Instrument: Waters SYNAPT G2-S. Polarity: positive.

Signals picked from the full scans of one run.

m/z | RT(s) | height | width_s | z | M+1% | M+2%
299.218 | 495 | 5.2e2 | 16 | - | - | -
235.205 | 495 | 4.4e2 | 31 | - | - | -
280.096 | 495 | 3.9e2 | 49 | - | - | -
145.954 | 495 | 3.8e2 | 43 | - | - | -
317.211 | 495 | 3.3e2 | 20 | - | - | -
302.078 | 495 | 2.5e2 | 24 | - | - | -
271.187 | 498 | 9.8e2 | 16 | - | - | -
280.263 | 498 | 3.9e2 | 20 | - | - | -
108.068 | 498 | 2.4e2 | 51 | - | - | -
167.057 | 498 | 2.2e2 | 40 | - | - | -
385.177 | 503 | 1.4e3 | 36 | 1 | 30 | -
436.343 | 503 | 8.3e2 | 33 | - | - | -
402.357 | 503 | 8.3e2 | 20 | - | - | -
286.310 | 503 | 7.5e2 | 16 | - | - | -
100.510 | 503 | 7.3e2 | 101 | - | - | -
329.208 | 503 | 6.9e2 | 41 | - | - | -
134.068 | 503 | 4.8e2 | 25 | - | - | -
321.203 | 503 | 3.3e2 | 52 | - | - | -
315.193 | 503 | 3.0e2 | 31 | - | - | -
724.918 | 507 | 1.7e3 | 13 | - | - | -
658.378 | 507 | 9.1e2 | 13 | 2 | 53 | -
126.960 | 507 | 8.5e2 | 64 | - | - | -
123.092 | 507 | 4.2e2 | 48 | - | - | -
200.201 | 507 | 2.8e2 | 28 | - | - | -
137.964 | 507 | 2.8e2 | 40 | - | - | -
133.063 | 511 | 1.7e3 | 153 | - | - | -
263.197 | 511 | 1.5e3 | 16 | - | - | -
235.168 | 511 | 1.4e3 | 15 | - | - | -
326.377 | 511 | 1.3e3 | 20 | - | - | -
143.981 | 511 | 5.1e2 | 81 | - | - | -
133.974 | 511 | 4.3e2 | 79 | - | - | -
182.963 | 511 | 3.1e2 | 67 | - | - | -
167.986 | 511 | 3.0e2 | 77 | - | - | -
245.879 | 511 | 2.2e2 | 31 | - | - | -
247.166 | 511 | 1.9e2 | 35 | - | - | -
107.060 | 511 | 1.8e2 | 35 | - | - | -
136.112 | 511 | 1.6e2 | 35 | - | - | -
311.126 | 515 | 4.0e2 | 72 | - | - | -
289.128 | 515 | 2.7e2 | 36 | - | - | -
124.964 | 518 | 1.9e3 | 124 | - | - | -
163.075 | 518 | 7.7e2 | 12 | - | - | -
142.986 | 518 | 4.9e2 | 52 | - | - | -
138.980 | 518 | 4.4e2 | 32 | - | - | -
293.210 | 518 | 3.7e2 | 77 | - | - | -
395.238 | 523 | 1.4e3 | 20 | - | - | -
677.365 | 523 | 1.3e3 | 16 | - | - | -
165.991 | 523 | 5.6e2 | 61 | - | - | -
101.959 | 523 | 5.5e2 | 23 | - | - | -
135.970 | 523 | 2.6e2 | 56 | - | - | -
566.334 | 526 | 2.0e3 | 21 | - | - | -
507.292 | 526 | 1.8e3 | 25 | - | - | -
379.244 | 526 | 1.2e3 | 25 | - | - | -
219.173 | 526 | 8.7e2 | 23 | - | - | -
545.283 | 526 | 8.0e2 | 21 | - | - | -
317.207 | 526 | 4.5e2 | 45 | - | - | -
647.868 | 531 | 2.0e3 | 20 | - | - | -
429.241 | 531 | 2.0e3 | 17 | - | - | -
279.192 | 531 | 1.0e3 | 25 | - | - | -
277.213 | 531 | 8.9e2 | 20 | - | - | -
349.232 | 535 | 5.1e2 | 37 | - | - | -
257.134 | 535 | 4.2e2 | 40 | - | - | -
453.287 | 540 | 6.6e2 | 52 | - | - | -
243.884 | 540 | 4.9e2 | 37 | - | - | -
133.086 | 540 | 2.5e2 | 48 | - | - | -
291.230 | 543 | 9.8e2 | 32 | - | - | -
751.513 | 543 | 9.4e2 | 15 | - | - | -
399.270 | 543 | 5.3e2 | 40 | - | - | -
550.429 | 547 | 2.0e3 | 20 | - | - | -
482.311 | 547 | 1.2e3 | 15 | 2 | 49 | -
663.461 | 547 | 1.2e3 | 12 | - | - | -
345.236 | 547 | 1.1e3 | 25 | - | - | -
707.489 | 547 | 1.1e3 | 15 | - | - | -
283.222 | 547 | 9.2e2 | 70 | - | - | -
460.295 | 547 | 8.3e2 | 15 | - | - | -
438.284 | 551 | 1.3e3 | 17 | 2 | 37 | -
402.354 | 551 | 2.9e2 | 28 | - | - | -
765.527 | 555 | 1.5e3 | 17 | - | - | -
313.235 | 555 | 1.1e3 | 40 | - | - | -
399.213 | 555 | 1.1e3 | 25 | 1 | 30 | -
533.843 | 555 | 6.0e2 | 17 | - | - | -
307.224 | 555 | 5.9e2 | 37 | - | - | -
339.157 | 555 | 2.7e2 | 40 | - | - | -
721.503 | 560 | 1.8e3 | 17 | - | - | -
531.384 | 560 | 1.5e3 | 17 | - | - | -
305.244 | 560 | 1.4e3 | 25 | - | - | -
541.119 | 560 | 7.0e2 | 24 | - | - | -
284.812 | 560 | 3.2e2 | 49 | - | - | -
557.092 | 563 | 1.7e3 | 17 | 1 | 50 | 32
535.321 | 563 | 1.6e3 | 20 | - | - | -
374.302 | 563 | 1.4e3 | 29 | - | - | -
622.469 | 563 | 7.6e2 | 24 | - | - | -
230.246 | 563 | 5.0e2 | 36 | - | - | -
360.361 | 563 | 4.9e2 | 98 | - | - | -
362.762 | 563 | 4.1e2 | 40 | - | - | -
152.022 | 563 | 3.9e2 | 145 | - | - | -
136.048 | 563 | 3.3e2 | 85 | - | - | -
118.086 | 568 | 2.0e3 | 158 | - | - | -
501.373 | 568 | 1.9e3 | 20 | - | - | -
279.092 | 568 | 1.9e3 | 262 | 1 | 22 | -
518.339 | 568 | 1.0e3 | 15 | - | - | -
185.115 | 568 | 8.8e2 | 40 | - | - | -
536.165 | 568 | 7.3e2 | 24 | - | - | -
443.215 | 568 | 5.8e2 | 25 | - | - | -
326.808 | 568 | 3.0e2 | 65 | - | - | -
391.283 | 568 | 2.9e2 | 28 | - | - | -
457.347 | 572 | 2.1e3 | 12 | - | - | -
691.494 | 572 | 1.9e3 | 20 | - | - | -
327.100 | 572 | 1.2e3 | 37 | - | - | -
282.221 | 572 | 1.1e3 | 145 | - | - | -
664.516 | 572 | 6.9e2 | 17 | - | - | -
319.261 | 572 | 5.9e2 | 20 | - | - | -
138.055 | 572 | 5.5e2 | 100 | - | - | -
621.267 | 572 | 4.2e2 | 40 | - | - | -
442.298 | 572 | 4.0e2 | 24 | - | - | -
104.071 | 572 | 3.8e2 | 126 | - | - | -
577.245 | 572 | 3.5e2 | 72 | - | - | -
346.787 | 572 | 2.8e2 | 33 | - | - | -
371.255 | 575 | 2.0e3 | 15 | - | - | -
200.863 | 575 | 1.9e3 | 97 | - | - | -
603.441 | 575 | 1.7e3 | 15 | - | - | -
427.244 | 575 | 1.4e3 | 15 | - | - | -
360.243 | 575 | 1.4e3 | 145 | 1 | 22 | -
359.104 | 575 | 1.3e3 | 40 | - | - | -
329.228 | 575 | 7.5e2 | 28 | - | - | -
366.137 | 575 | 7.4e2 | 85 | - | - | -
382.316 | 575 | 6.2e2 | 149 | - | - | -
339.248 | 575 | 5.2e2 | 28 | - | - | -
247.167 | 575 | 5.1e2 | 77 | - | - | -
157.084 | 575 | 4.9e2 | 133 | - | - | -
151.087 | 575 | 4.3e2 | 246 | - | - | -
201.863 | 575 | 4.3e2 | 28 | - | - | -
379.113 | 575 | 4.3e2 | 20 | - | - | -
114.092 | 575 | 3.8e2 | 52 | - | - | -
407.275 | 575 | 3.5e2 | 49 | - | - | -
559.415 | 580 | 1.5e3 | 17 | - | - | -
337.104 | 580 | 1.4e3 | 128 | - | - | -
114.066 | 580 | 9.7e2 | 133 | - | - | -
377.323 | 580 | 9.6e2 | 15 | - | - | -
415.278 | 580 | 9.3e2 | 28 | - | - | -
459.307 | 580 | 7.5e2 | 25 | - | - | -
353.207 | 580 | 6.5e2 | 48 | - | - | -
333.275 | 580 | 5.5e2 | 25 | - | - | -
350.253 | 580 | 4.7e2 | 189 | - | - | -
185.889 | 580 | 3.9e2 | 73 | - | - | -
388.849 | 580 | 3.2e2 | 90 | - | - | -
488.870 | 580 | 3.0e2 | 25 | - | - | -
603.407 | 580 | 2.7e2 | 32 | - | - | -
152.061 | 580 | 2.3e2 | 65 | - | - | -
261.109 | 583 | 1.6e3 | 257 | - | - | -
199.180 | 583 | 1.4e3 | 174 | - | - | -
705.510 | 583 | 9.6e2 | 25 | - | - | -
609.362 | 583 | 8.3e2 | 20 | - | - | -
258.821 | 583 | 6.9e2 | 73 | - | - | -
413.286 | 583 | 6.4e2 | 33 | - | - | -
229.068 | 583 | 5.3e2 | 133 | - | - | -
677.467 | 583 | 5.2e2 | 24 | - | - | -
471.328 | 583 | 5.2e2 | 25 | - | - | -
411.117 | 583 | 4.5e2 | 42 | - | - | -
456.836 | 583 | 3.6e2 | 57 | - | - | -
489.193 | 583 | 3.4e2 | 242 | - | - | -
338.341 | 583 | 3.2e2 | 37 | - | - | -
128.954 | 583 | 3.0e2 | 42 | - | - | -
299.183 | 583 | 2.7e2 | 24 | - | - | -
171.149 | 588 | 1.8e3 | 265 | - | - | -
301.074 | 588 | 1.8e3 | 253 | - | - | -
353.265 | 588 | 1.7e3 | 25 | - | - | -
481.311 | 588 | 1.2e3 | 17 | - | - | -
405.171 | 588 | 1.1e3 | 182 | - | - | -
252.876 | 588 | 9.9e2 | 77 | - | - | -
220.112 | 588 | 7.0e2 | 121 | - | - | -
285.202 | 588 | 6.7e2 | 141 | - | - | -
193.131 | 588 | 5.2e2 | 169 | - | - | -
152.081 | 588 | 4.7e2 | 45 | - | - | -
150.128 | 588 | 4.3e2 | 45 | - | - | -
347.130 | 588 | 3.7e2 | 53 | - | - | -
138.092 | 588 | 3.6e2 | 73 | - | - | -
294.936 | 588 | 2.9e2 | 32 | - | - | -
236.167 | 592 | 1.0e3 | 145 | - | - | -
125.071 | 592 | 5.7e2 | 245 | - | - | -
259.151 | 592 | 4.2e2 | 157 | - | - | -
151.097 | 592 | 3.6e2 | 96 | - | - | -
180.113 | 592 | 3.0e2 | 17 | - | - | -
174.081 | 596 | 7.9e2 | 48 | - | - | -
349.269 | 596 | 5.7e2 | 60 | - | - | -
226.159 | 596 | 5.7e2 | 192 | - | - | -
437.294 | 596 | 5.1e2 | 20 | - | - | -
404.823 | 596 | 4.3e2 | 33 | - | - | -
359.202 | 596 | 3.9e2 | 28 | - | - | -
174.103 | 596 | 3.3e2 | 33 | - | - | -
351.252 | 596 | 2.9e2 | 40 | - | - | -
100.075 | 596 | 2.8e2 | 37 | - | - | -
457.347 | 600 | 1.8e3 | 17 | - | - | -
187.126 | 600 | 1.3e3 | 97 | - | - | -
216.836 | 600 | 8.7e2 | 97 | - | - | -
336.837 | 600 | 7.0e2 | 108 | - | - | -
354.284 | 600 | 6.2e2 | 105 | - | - | -
259.115 | 600 | 5.4e2 | 36 | - | - | -
137.071 | 600 | 5.0e2 | 100 | - | - | -
540.798 | 600 | 4.3e2 | 73 | - | - | -
232.810 | 600 | 4.1e2 | 80 | - | - | -
